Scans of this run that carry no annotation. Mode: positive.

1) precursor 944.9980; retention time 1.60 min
119.9675 643 | 176.0401 589 | 315.1740 534 | 348.9335 807
448.6835 452 | 469.9723 848 | 568.7649 999 | 575.7794 410
648.6172 520 | 674.8702 547 | 676.8289 602 | 699.2291 602
716.2100 520 | 717.8815 848 | 731.8988 684 | 734.0462 452
779.6685 589 | 788.7704 712 | 797.8577 383 | 824.1760 383
848.1921 575 | 944.9922 903

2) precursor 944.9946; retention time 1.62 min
175.0154 265 | 176.0401 265 | 356.9972 374 | 411.7867 306
415.0447 346 | 460.9314 224 | 493.8904 299 | 563.9158 272
571.8555 285 | 616.2692 380 | 646.9526 360 | 685.7067 258
711.8117 272 | 750.7885 231 | 757.7001 346 | 762.8251 292
784.8058 238 | 794.9013 469 | 816.9156 238 | 830.2078 245
865.1116 279 | 945.0002 999

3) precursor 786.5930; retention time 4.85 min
102.0175 107 | 120.0501 113 | 129.0382 99 | 134.0185 113
147.9774 115 | 184.0498 999 | 242.1623 102 | 246.9596 107
277.1348 109 | 308.1751 120 | 314.1402 100 | 333.6663 106
387.0173 107 | 423.0077 109 | 443.2084 97 | 450.3518 107
479.1654 109 | 593.0208 130 | 599.4966 100 | 605.5573 99
706.9553 122 | 725.4742 109

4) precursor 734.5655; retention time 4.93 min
110.0388 128 | 136.0468 136 | 168.8550 127 | 170.8814 96
184.0499 999 | 185.0650 102 | 198.9720 121 | 242.1718 113
285.8875 109 | 323.2828 104 | 340.2975 102 | 346.8641 125
348.1909 102 | 353.0040 109 | 364.9171 113 | 449.9136 136
490.8243 100 | 493.4836 102 | 515.2968 113 | 529.1614 123
532.2114 130 | 734.5649 113

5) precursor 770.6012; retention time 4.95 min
49.0145 117 | 92.0613 130 | 124.9689 122 | 134.9731 179
167.0640 120 | 184.0503 999 | 191.0538 124 | 192.0554 111
253.0390 119 | 304.0984 122 | 324.9038 120 | 347.1342 105
355.2820 146 | 362.0779 117 | 386.7202 122 | 388.8263 119
390.8949 117 | 394.0219 122 | 517.3336 105 | 517.9034 120
526.9044 120 | 770.6072 122

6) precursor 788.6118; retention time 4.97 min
96.0534 114 | 97.0206 164 | 104.0705 178 | 150.0331 118
151.9829 120 | 154.0564 130 | 172.0112 128 | 180.0564 120
184.0500 999 | 185.0495 228 | 223.1613 143 | 268.8931 116
308.1437 112 | 331.0821 139 | 341.3028 118 | 408.0468 153
505.2821 128 | 564.9066 116 | 604.5299 124 | 605.5444 234
606.5515 433 | 788.6101 178

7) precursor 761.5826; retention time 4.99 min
110.0378 88 | 120.0501 185 | 136.0518 97 | 138.0257 79
150.9650 79 | 178.9164 86 | 184.0185 103 | 184.0505 999
185.0556 81 | 225.1139 86 | 257.0905 86 | 303.1388 83
323.2039 103 | 327.1761 81 | 346.1607 90 | 350.1371 82
352.0145 83 | 382.9762 85 | 405.3007 89 | 462.2076 111
659.1355 82 | 761.5793 123

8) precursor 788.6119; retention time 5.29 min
75.0477 54 | 86.0602 55 | 95.0480 66 | 115.8392 67
136.0426 48 | 138.0234 57 | 154.9858 85 | 184.0501 999
185.0546 92 | 199.0589 52 | 232.1089 49 | 268.2547 57
283.0574 50 | 339.2740 53 | 358.1487 50 | 421.0518 52
462.2763 55 | 603.5313 135 | 605.5417 152 | 606.5479 97
729.5321 52 | 788.6040 80

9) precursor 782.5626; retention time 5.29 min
134.9713 141 | 146.9513 127 | 156.0471 133 | 184.0507 999
217.1730 115 | 247.2223 155 | 265.2318 109 | 289.0492 117
341.2149 129 | 351.0605 113 | 355.2223 133 | 432.2039 274
540.4860 113 | 561.2653 123 | 599.4821 113 | 599.5211 117
655.1589 117 | 711.4292 135 | 723.4944 127 | 724.4933 117
749.3231 139 | 782.5607 165

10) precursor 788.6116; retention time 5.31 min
86.0561 55 | 120.0474 43 | 124.9711 49 | 136.0471 68
140.0349 58 | 144.1852 42 | 146.9544 78 | 150.9601 40
157.9953 45 | 184.0500 999 | 185.0529 212 | 233.0699 45
265.2316 49 | 325.1977 47 | 339.2813 64 | 350.1222 47
522.2452 41 | 603.5280 57 | 604.5359 75 | 605.5490 136
661.2377 42 | 788.6112 77

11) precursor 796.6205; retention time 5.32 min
85.0649 133 | 168.0188 133 | 175.0125 131 | 184.0481 999
185.0484 178 | 194.9844 152 | 219.9946 136 | 315.0287 150
361.8169 145 | 418.7539 173 | 423.2446 182 | 469.1099 138
473.2179 157 | 479.0044 131 | 633.7115 143 | 633.9468 131
662.9666 131 | 735.5083 129 | 793.5911 173 | 794.5955 377
794.6553 243 | 796.6230 197

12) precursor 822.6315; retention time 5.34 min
120.0545 99 | 128.9208 106 | 138.0233 117 | 146.9574 117
147.1225 114 | 163.9816 123 | 184.0506 999 | 185.0692 97
264.2483 105 | 265.0957 101 | 285.0006 112 | 359.1560 99
377.1744 97 | 598.8979 99 | 707.4885 110 | 720.1032 142
723.5374 150 | 761.5398 99 | 762.5386 97 | 766.5677 114
767.5779 106 | 820.5117 105

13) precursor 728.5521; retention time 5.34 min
86.0583 201 | 110.0367 146 | 117.0300 171 | 167.1257 126
184.0507 999 | 185.0520 194 | 187.0871 123 | 261.1420 142
311.1839 135 | 313.1685 137 | 325.1978 151 | 337.0948 176
337.2633 126 | 338.2650 240 | 339.2795 336 | 365.2512 142
392.2816 137 | 453.0687 149 | 463.2555 135 | 480.2149 151
488.0448 140 | 656.9866 128

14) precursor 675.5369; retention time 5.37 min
60.0476 135 | 104.0137 112 | 111.0801 118 | 140.0438 177
172.0712 103 | 173.8100 129 | 183.9215 103 | 183.9620 122
184.0498 999 | 199.1515 108 | 251.1294 97 | 258.8020 110
259.0676 101 | 300.1075 150 | 323.1433 114 | 335.1425 97
337.0935 359 | 338.0981 199 | 339.2310 112 | 340.0517 103
359.1862 110 | 485.3123 150

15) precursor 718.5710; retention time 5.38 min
55.0832 81 | 60.9947 110 | 124.9690 103 | 152.1155 91
162.9776 85 | 163.1248 102 | 184.0507 999 | 185.0548 200
207.9501 89 | 263.0347 83 | 463.3327 113 | 485.9127 94
510.4885 94 | 539.0251 102 | 540.4985 88 | 565.9234 89
569.2386 91 | 578.5202 113 | 624.5475 94 | 709.8237 86
715.5020 83 | 718.5767 105

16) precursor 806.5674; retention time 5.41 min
87.0668 130 | 105.9883 157 | 133.9910 140 | 146.9521 247
183.9405 140 | 184.0510 999 | 274.0920 135 | 345.1372 130
366.1334 130 | 457.9355 135 | 468.2798 197 | 469.3793 157
473.3481 173 | 474.3521 157 | 478.3264 130 | 516.2810 145
518.2614 135 | 568.7455 133 | 570.2589 140 | 658.1952 142
727.9614 133 | 749.5091 171

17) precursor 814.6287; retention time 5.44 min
76.8922 115 | 129.0699 104 | 146.9947 133 | 157.9954 104
184.0498 999 | 185.0551 148 | 186.0486 115 | 270.2218 117
292.0842 112 | 340.2828 101 | 366.1295 99 | 456.8682 99
467.2391 101 | 488.8311 112 | 627.5242 128 | 633.5068 117
634.5880 104 | 637.0443 106 | 756.6873 119 | 757.5300 167
811.5429 133 | 814.6296 149

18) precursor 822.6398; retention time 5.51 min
98.9537 173 | 154.1576 119 | 173.0663 111 | 184.0513 999
185.0505 129 | 211.1251 153 | 256.0174 109 | 316.1767 115
338.9674 141 | 344.1737 121 | 384.9708 111 | 391.2685 129
405.1727 133 | 481.9503 107 | 567.2811 105 | 577.2678 115
578.9933 115 | 611.8200 113 | 616.3571 111 | 708.5526 107
820.4409 109 | 822.6409 107

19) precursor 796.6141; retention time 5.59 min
86.0565 87 | 97.0736 82 | 98.0301 82 | 120.9385 99
164.9889 87 | 173.0480 82 | 184.0504 999 | 194.9819 79
361.6961 101 | 366.2588 85 | 446.2943 93 | 524.9488 89
567.4990 92 | 605.5390 185 | 610.5522 85 | 631.3221 96
735.5177 128 | 753.4534 83 | 792.5869 86 | 793.5859 150
794.6005 248 | 796.6212 332

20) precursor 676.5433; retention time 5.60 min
60.0491 113 | 107.9896 115 | 120.0458 99 | 124.9656 95
126.9372 94 | 184.0496 999 | 185.0530 95 | 187.0599 118
211.1792 122 | 219.1846 94 | 236.2281 99 | 247.0722 102
293.9061 95 | 311.2401 104 | 337.0925 535 | 338.0969 214
338.3236 99 | 359.0242 134 | 363.1494 104 | 371.1563 115
453.0434 131 | 475.8034 127

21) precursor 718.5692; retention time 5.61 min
83.9770 99 | 109.0668 108 | 136.0495 95 | 142.9845 89
147.0959 95 | 153.8640 94 | 160.8472 92 | 183.9457 125
184.0503 999 | 185.0525 105 | 213.1368 99 | 326.7017 85
370.1115 90 | 385.1854 104 | 425.9076 104 | 549.5201 113
561.1567 95 | 577.5066 118 | 581.4901 89 | 682.5340 94
716.5708 104 | 718.5721 419

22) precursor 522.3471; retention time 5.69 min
104.0736 113 | 132.0599 84 | 184.0495 999 | 185.0503 86
242.2707 94 | 251.0348 84 | 255.0385 97 | 258.0924 188
259.0963 89 | 266.0449 106 | 303.9806 87 | 307.8576 111
312.8660 97 | 322.2076 108 | 339.2768 269 | 341.2992 89
354.2860 118 | 368.3809 96 | 404.6526 108 | 406.0616 86
457.0337 150 | 522.3461 335

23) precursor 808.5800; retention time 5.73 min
72.0374 76 | 86.0659 66 | 172.9957 83 | 184.0496 999
185.0504 111 | 187.0028 65 | 207.9815 90 | 242.1624 73
261.2063 66 | 330.2689 75 | 331.9981 66 | 340.2717 66
446.3321 93 | 469.3506 78 | 474.2436 73 | 489.2574 64
695.4905 73 | 725.5441 72 | 750.5160 66 | 751.5190 68
806.5591 91 | 808.5854 141

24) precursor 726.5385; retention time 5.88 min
86.0583 131 | 149.1067 191 | 154.9833 143 | 157.9829 163
184.0490 746 | 284.2728 165 | 287.2571 269 | 337.2593 999
339.2777 340 | 340.2839 290 | 361.2578 243 | 362.2626 149
365.2491 179 | 392.2728 153 | 421.9251 137 | 540.4705 165
542.4827 149 | 585.5115 243 | 587.5364 189 | 665.4541 205
722.5488 211 | 723.5547 153

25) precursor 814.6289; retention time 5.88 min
86.0573 50 | 134.9755 42 | 169.0384 48 | 175.0205 53
184.0503 999 | 185.0522 153 | 185.0963 53 | 207.9756 159
264.2448 52 | 334.9496 42 | 361.2652 44 | 627.5231 49
628.5367 56 | 629.5337 53 | 631.2021 46 | 635.5222 57
751.5143 81 | 752.4963 44 | 756.5449 59 | 757.5420 59
759.5320 46 | 812.6060 77

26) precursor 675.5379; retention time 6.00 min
74.0055 86 | 75.9983 83 | 103.9752 89 | 140.0373 81
184.0505 999 | 184.7800 75 | 185.0549 150 | 204.0691 98
204.1088 71 | 255.2037 89 | 283.1008 74 | 291.2266 75
299.2402 70 | 311.2490 86 | 337.0918 150 | 338.2614 67
360.2495 72 | 360.3098 68 | 441.3398 85 | 506.2257 68
533.4777 77 | 558.8141 90

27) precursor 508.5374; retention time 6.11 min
115.0081 63 | 150.9845 110 | 162.0270 132 | 177.0623 81
186.8831 69 | 196.0993 61 | 237.0875 114 | 250.2417 97
253.0612 146 | 256.2481 158 | 257.2595 128 | 267.9486 102
279.1109 104 | 284.2780 114 | 305.1915 91 | 368.3695 114
383.1864 106 | 429.3073 108 | 505.3538 114 | 506.3374 63
506.5208 112 | 508.5392 999

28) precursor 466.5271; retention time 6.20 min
128.0396 33 | 133.0604 35 | 161.1073 39 | 195.0956 38
215.1590 36 | 215.2406 35 | 238.9494 44 | 242.2710 57
243.2713 31 | 264.0706 31 | 270.2577 35 | 283.1577 33
284.0785 42 | 294.3032 221 | 295.3053 80 | 296.3037 34
312.3149 81 | 333.2381 36 | 345.1777 47 | 414.9754 39
429.3651 39 | 466.5275 999

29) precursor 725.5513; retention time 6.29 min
106.0475 158 | 146.9586 224 | 184.0510 999 | 186.0523 232
279.2550 248 | 337.2605 956 | 338.2612 210 | 339.2774 385
361.2625 569 | 362.2638 184 | 363.2785 294 | 364.2516 162
390.2675 275 | 392.2887 334 | 542.4879 578 | 543.4891 540
583.5095 177 | 666.4780 880 | 667.4778 337 | 669.4813 163
682.4767 156 | 725.5496 445

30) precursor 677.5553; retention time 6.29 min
107.0472 70 | 110.0450 74 | 123.0778 61 | 124.9644 95
140.0419 60 | 158.9514 84 | 184.0502 999 | 185.0552 184
201.0920 62 | 237.2222 78 | 255.0702 71 | 337.0922 135
338.0923 71 | 361.2612 60 | 367.1151 62 | 482.2207 68
495.2787 83 | 551.2548 60 | 552.3355 62 | 607.3885 134
663.4425 95 | 675.5146 95

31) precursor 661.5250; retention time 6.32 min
98.0755 114 | 115.0807 139 | 142.9845 145 | 149.0971 165
175.9503 96 | 184.0501 999 | 184.1671 94 | 190.0878 139
203.1245 107 | 207.0480 116 | 214.1279 107 | 256.2435 101
266.2008 163 | 308.8773 107 | 321.2593 96 | 322.2649 98
439.2252 125 | 495.2688 183 | 497.2755 123 | 551.3255 398
552.3365 96 | 607.3893 290

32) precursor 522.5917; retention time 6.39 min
89.0430 24 | 184.0480 35 | 269.3108 22 | 270.2676 18
270.3045 78 | 271.3007 19 | 272.3044 25 | 283.2716 19
291.1792 19 | 302.0843 21 | 339.2861 17 | 367.3822 19
397.0231 17 | 415.0201 18 | 431.2953 20 | 435.2553 17
442.7570 21 | 517.2021 23 | 520.3407 20 | 520.4763 25
520.5786 24 | 522.5910 999

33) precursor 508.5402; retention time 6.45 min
167.9572 34 | 185.0397 36 | 190.1784 37 | 227.2371 38
240.2545 52 | 243.3025 41 | 256.2448 61 | 260.2467 38
270.2957 46 | 283.2985 43 | 284.2803 86 | 285.3366 41
306.8368 37 | 313.3096 43 | 322.1045 44 | 325.3058 39
342.9028 39 | 358.9492 35 | 382.3973 35 | 452.3882 43
473.7334 39 | 508.5404 999

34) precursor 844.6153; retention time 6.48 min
104.0788 83 | 116.9205 88 | 121.0699 72 | 124.9713 107
146.9539 158 | 178.0968 110 | 184.0503 999 | 279.0697 75
280.0720 72 | 659.5325 92 | 661.5455 87 | 725.5566 80
757.4757 72 | 783.5255 147 | 783.5789 71 | 784.5460 78
785.5430 121 | 786.5466 76 | 787.5585 72 | 842.6096 163
842.6597 94 | 844.6116 229

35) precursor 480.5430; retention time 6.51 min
91.0150 100 | 98.9440 104 | 120.0525 145 | 137.1024 129
191.0734 141 | 205.0988 129 | 211.2085 109 | 223.0437 357
224.1399 111 | 225.0271 286 | 228.2423 100 | 240.0574 118
242.2711 132 | 255.7348 104 | 257.0814 102 | 258.2526 120
298.0691 100 | 299.0493 186 | 306.1861 100 | 437.9558 132
468.7880 104 | 480.5438 999

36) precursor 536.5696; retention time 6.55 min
79.0151 174 | 110.0701 131 | 136.0472 147 | 165.1447 126
209.1645 158 | 219.0551 110 | 221.0931 106 | 239.2199 115
250.2323 115 | 252.2562 124 | 262.3192 124 | 264.2538 246
267.0382 133 | 268.2937 142 | 281.2807 133 | 282.2627 268
283.2600 176 | 284.3231 106 | 388.1564 126 | 420.2240 108
520.5535 115 | 536.5669 999

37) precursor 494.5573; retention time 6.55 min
109.9220 114 | 121.0688 144 | 184.0509 155 | 212.1366 108
237.1947 110 | 242.2269 119 | 242.2552 93 | 252.0628 108
270.2625 87 | 270.3079 131 | 271.2325 74 | 339.1651 121
348.1388 121 | 381.3014 55 | 408.3442 97 | 427.2996 61
428.2411 131 | 492.5405 93 | 494.5557 999

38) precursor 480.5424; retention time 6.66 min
174.0538 72 | 187.1007 76 | 228.2580 78 | 243.2713 71
256.2433 138 | 256.2779 71 | 265.1248 80 | 284.2795 59
321.1487 58 | 323.1683 59 | 326.3174 79 | 338.0896 70
341.3875 68 | 346.1904 63 | 355.8932 70 | 356.0582 68
391.8744 68 | 402.4004 68 | 421.2067 72 | 444.3100 83
444.8423 70 | 480.5445 999

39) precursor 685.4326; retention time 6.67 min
133.0565 94 | 138.0350 78 | 155.1021 60 | 157.0770 64
177.0464 71 | 184.0503 908 | 184.1265 73 | 185.0503 138
205.0843 73 | 233.0609 62 | 239.0381 86 | 270.0910 69
290.1250 72 | 295.0968 67 | 308.1473 60 | 497.2720 109
552.3185 125 | 553.3268 85 | 608.3905 98 | 609.3887 87
643.2759 61 | 685.4297 999

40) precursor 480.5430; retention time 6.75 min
152.0443 45 | 166.0684 37 | 171.9774 62 | 196.1968 41
222.0994 41 | 225.0245 43 | 228.2471 56 | 231.1890 44
240.2203 40 | 242.2612 46 | 256.2489 116 | 256.2798 68
282.2652 41 | 285.3095 48 | 295.1549 52 | 306.2622 42
397.9266 58 | 419.1896 37 | 464.4844 42 | 471.2439 46
478.4827 41 | 480.5446 999

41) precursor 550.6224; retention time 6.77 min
81.0305 143 | 106.0312 96 | 124.0570 84 | 135.0495 87
168.1839 88 | 196.7737 87 | 205.1754 101 | 210.1665 165
211.1663 120 | 233.1823 93 | 242.2769 131 | 277.0787 96
284.2795 96 | 295.3052 84 | 298.3278 96 | 299.0511 99
339.0151 101 | 355.0530 88 | 398.2955 87 | 449.2095 87
508.5273 259 | 550.6217 999

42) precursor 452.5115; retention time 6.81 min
113.0991 78 | 155.1467 73 | 188.0347 77 | 195.0540 139
198.1707 68 | 207.0851 68 | 207.2139 78 | 226.2304 78
233.1308 113 | 256.2434 97 | 257.1129 89 | 298.2953 78
376.0750 110 | 380.2851 70 | 403.0269 97 | 421.1538 82
424.4485 84 | 432.4519 82 | 443.6776 78 | 450.4998 122
450.8965 104 | 452.5118 999

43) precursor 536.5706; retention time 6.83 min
77.0072 97 | 106.0332 90 | 135.0840 68 | 184.0427 76
197.1698 69 | 214.1916 76 | 223.1404 75 | 254.8765 78
265.2542 101 | 270.2962 84 | 281.2841 113 | 281.3305 78
282.2638 999 | 283.2663 308 | 284.2794 131 | 299.2890 115
313.3090 66 | 437.3018 85 | 532.8989 75 | 534.5527 125
534.5993 69 | 536.5709 677

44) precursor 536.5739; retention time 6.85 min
113.1034 66 | 172.1521 70 | 211.1359 76 | 228.2181 101
239.0816 63 | 256.2560 60 | 257.0810 76 | 276.7015 61
281.2810 212 | 282.2051 62 | 282.2652 685 | 282.3217 118
283.2710 116 | 284.2797 106 | 286.0320 68 | 299.0477 92
299.2914 231 | 300.2941 119 | 494.5855 67 | 518.1570 77
534.4102 62 | 536.5726 999

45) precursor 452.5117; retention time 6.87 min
88.0397 78 | 89.0205 87 | 121.0676 55 | 149.0097 83
155.0551 76 | 170.1000 75 | 187.0126 60 | 189.0202 62
224.2557 67 | 228.2154 58 | 228.2456 62 | 228.2650 78
240.7569 71 | 242.2708 81 | 243.1566 92 | 256.2468 86
263.1540 83 | 284.2762 72 | 305.7163 61 | 354.8328 76
395.3967 71 | 452.5121 999

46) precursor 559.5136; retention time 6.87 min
87.0092 124 | 95.0136 87 | 128.0846 124 | 191.1501 107
227.2249 89 | 273.1974 81 | 283.2414 99 | 299.0477 103
301.2555 113 | 309.3526 87 | 312.2440 91 | 313.1933 89
313.3622 81 | 314.2391 101 | 333.1946 91 | 409.3051 89
426.3469 91 | 435.2013 85 | 489.0113 113 | 520.2635 81
544.5314 91 | 559.5119 999

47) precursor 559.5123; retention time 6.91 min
87.0019 117 | 107.0494 109 | 116.9269 111 | 126.0740 115
133.0559 113 | 147.0743 153 | 163.0817 96 | 177.0995 94
211.0985 128 | 213.0790 96 | 221.1140 105 | 240.1650 126
254.2266 105 | 281.2764 103 | 286.2339 107 | 313.2638 101
411.3308 107 | 485.2864 103 | 530.8183 115 | 554.5369 96
556.8472 151 | 559.5122 999

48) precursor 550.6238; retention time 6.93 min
111.0822 95 | 177.0888 67 | 228.8732 83 | 256.2497 67
268.2840 66 | 282.2652 61 | 283.2782 68 | 284.2814 90
298.2575 86 | 298.3331 58 | 311.2849 161 | 312.2861 92
348.3577 61 | 363.1608 69 | 377.7886 66 | 423.8261 67
471.3777 62 | 490.5863 65 | 534.5468 130 | 548.5972 66
548.9751 61 | 550.6206 999

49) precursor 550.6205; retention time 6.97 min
105.0323 85 | 227.1857 77 | 237.9425 90 | 270.3095 89
275.1858 93 | 279.1277 67 | 296.2406 84 | 299.0505 73
311.2752 73 | 313.2672 72 | 313.3763 68 | 324.3130 65
373.3697 88 | 500.3123 75 | 508.5388 181 | 509.5372 75
532.5508 73 | 535.5675 70 | 547.5416 69 | 548.5748 83
548.7237 74 | 550.6225 999

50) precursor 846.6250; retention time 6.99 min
86.0578 82 | 131.0427 67 | 146.9531 112 | 184.0501 999
185.0528 72 | 186.1066 63 | 204.0776 61 | 279.0679 58
297.0842 75 | 298.0909 88 | 337.0971 141 | 665.5902 69
782.5587 88 | 783.5532 80 | 785.5609 72 | 786.5435 62
787.5515 161 | 788.5706 63 | 789.5738 76 | 843.6215 66
844.6099 195 | 846.6152 367

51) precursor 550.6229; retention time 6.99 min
184.0509 69 | 263.2377 84 | 266.2705 135 | 270.2628 74
272.1828 78 | 282.2652 93 | 284.3097 88 | 296.2865 69
298.3317 154 | 311.2790 95 | 313.2671 74 | 369.1789 76
432.7826 69 | 457.3909 72 | 492.5432 77 | 503.9159 76
509.5512 85 | 547.3646 70 | 547.5507 80 | 548.5699 134
548.6165 93 | 550.6241 999

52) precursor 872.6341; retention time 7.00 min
146.9525 185 | 175.1125 150 | 184.0509 999 | 185.0544 130
195.0966 128 | 197.0906 138 | 259.0803 262 | 261.1441 134
323.0966 336 | 324.1036 237 | 341.1120 183 | 417.3193 140
452.5188 136 | 509.3062 132 | 547.2623 138 | 667.5936 154
669.6033 140 | 748.5178 146 | 756.5374 200 | 812.5502 140
815.5860 288 | 870.6312 155

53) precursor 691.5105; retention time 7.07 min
99.0151 91 | 115.0444 99 | 124.9683 86 | 155.0353 92
169.1444 98 | 180.1046 92 | 184.0504 999 | 184.0847 148
186.1555 89 | 228.1339 78 | 238.0958 104 | 239.2230 92
255.2418 86 | 358.2035 92 | 361.2048 86 | 548.3372 151
570.3536 96 | 632.4265 86 | 687.4409 135 | 688.5980 112
689.4722 94 | 691.5092 363

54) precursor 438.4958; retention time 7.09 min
85.0650 88 | 95.0524 80 | 129.0722 64 | 135.0495 67
186.1989 66 | 199.1123 66 | 214.2326 119 | 228.2180 50
240.2574 70 | 242.2832 75 | 255.1086 91 | 270.2986 69
329.9728 70 | 337.3152 54 | 378.1366 58 | 379.1927 64
380.4131 61 | 381.1812 56 | 383.2256 50 | 416.1872 71
418.4005 51 | 438.4938 999

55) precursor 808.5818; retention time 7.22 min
86.0566 43 | 117.0603 46 | 144.0844 50 | 146.9552 267
184.0502 999 | 185.0550 58 | 603.5374 42 | 605.5378 41
621.4829 47 | 622.4823 49 | 624.5098 43 | 625.5145 137
626.5126 70 | 745.4788 49 | 749.5056 116 | 750.5078 72
751.5176 55 | 806.5609 64 | 808.5825 201

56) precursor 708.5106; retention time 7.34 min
184.0510 999 | 185.0540 106 | 253.2040 57 | 439.1950 41
440.1959 47 | 495.2604 177 | 496.2619 71 | 551.3249 501
552.3293 128 | 553.3163 45 | 607.3894 336 | 608.3873 162
663.4544 291 | 664.4581 151 | 706.5463 77

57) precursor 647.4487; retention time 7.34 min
133.0720 119 | 149.1021 134 | 214.0583 138 | 229.0523 138
242.2619 124 | 262.2375 247 | 280.2818 214 | 283.1615 119
323.2225 138 | 389.2506 115 | 391.2378 117 | 423.1820 113
442.3100 119 | 476.2900 115 | 477.2146 140 | 535.3144 256
537.3195 113 | 543.4008 151 | 557.6877 126 | 594.4025 115
645.5311 124 | 647.4474 999

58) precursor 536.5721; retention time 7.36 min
113.0695 37 | 116.0620 37 | 143.0868 39 | 167.0334 62
223.0428 44 | 270.3010 60 | 271.3021 46 | 282.0383 40
282.2603 143 | 283.2728 104 | 284.2769 149 | 299.0496 131
300.0487 50 | 301.0501 40 | 324.9795 41 | 354.3650 62
355.0576 41 | 415.0213 38 | 490.4240 46 | 520.5865 44
534.5558 37 | 536.5710 999

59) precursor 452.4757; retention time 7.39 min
119.0564 100 | 168.1475 103 | 199.0053 120 | 200.1773 139
201.1821 75 | 227.1976 64 | 228.2114 88 | 229.2189 63
230.7807 58 | 240.1830 63 | 243.2306 75 | 256.2433 191
270.2606 66 | 279.1072 71 | 294.1307 73 | 305.1946 59
350.3489 61 | 363.3232 63 | 397.2324 112 | 440.7631 103
450.3556 63 | 452.4744 999

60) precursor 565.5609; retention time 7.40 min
83.0210 214 | 142.1320 251 | 146.0173 174 | 191.0838 158
282.2653 310 | 283.2631 413 | 297.2930 208 | 298.3223 161
299.1813 161 | 299.2924 192 | 309.3190 161 | 310.2982 999
324.1299 155 | 327.3246 273 | 361.1664 171 | 404.4603 230
462.2585 158 | 509.5403 168 | 516.5466 171 | 522.5459 161
546.5688 174 | 563.5131 168

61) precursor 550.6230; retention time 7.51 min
139.0860 52 | 149.1044 47 | 151.1166 53 | 176.0426 71
218.8963 47 | 223.0367 62 | 225.0604 59 | 236.7725 51
255.2229 47 | 268.2548 52 | 268.2819 68 | 270.3027 56
284.2713 54 | 285.2813 51 | 297.2833 55 | 298.3308 55
361.1898 48 | 431.1218 48 | 508.5370 140 | 530.6075 55
546.2879 52 | 550.6207 999

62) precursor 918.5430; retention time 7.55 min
86.0584 202 | 140.0399 218 | 157.1016 212 | 178.0959 196
184.0498 288 | 256.0973 199 | 257.0686 180 | 258.1408 196
283.0143 209 | 445.3547 247 | 452.2742 212 | 548.3845 225
578.5734 187 | 599.4956 373 | 723.4896 183 | 782.5630 999
783.5665 600 | 784.5621 259 | 785.5413 190 | 846.6099 193
850.5571 199 | 871.4673 215

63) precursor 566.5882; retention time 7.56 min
124.9669 128 | 142.8207 162 | 168.0810 124 | 186.2154 128
209.0987 143 | 225.0009 117 | 243.9854 117 | 244.8183 169
281.2784 114 | 282.2643 999 | 283.2665 185 | 284.3336 140
288.8941 133 | 298.3334 128 | 299.2899 138 | 310.0177 133
310.2979 547 | 311.3282 174 | 327.3286 150 | 328.3300 124
521.5617 126 | 564.6010 152

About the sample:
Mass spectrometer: maXis
Study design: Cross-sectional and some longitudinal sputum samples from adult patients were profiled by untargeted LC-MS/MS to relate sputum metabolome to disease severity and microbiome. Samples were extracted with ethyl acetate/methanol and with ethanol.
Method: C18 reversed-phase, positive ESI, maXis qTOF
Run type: blank
Dataset: Cross Sectional CF Sputum Samples
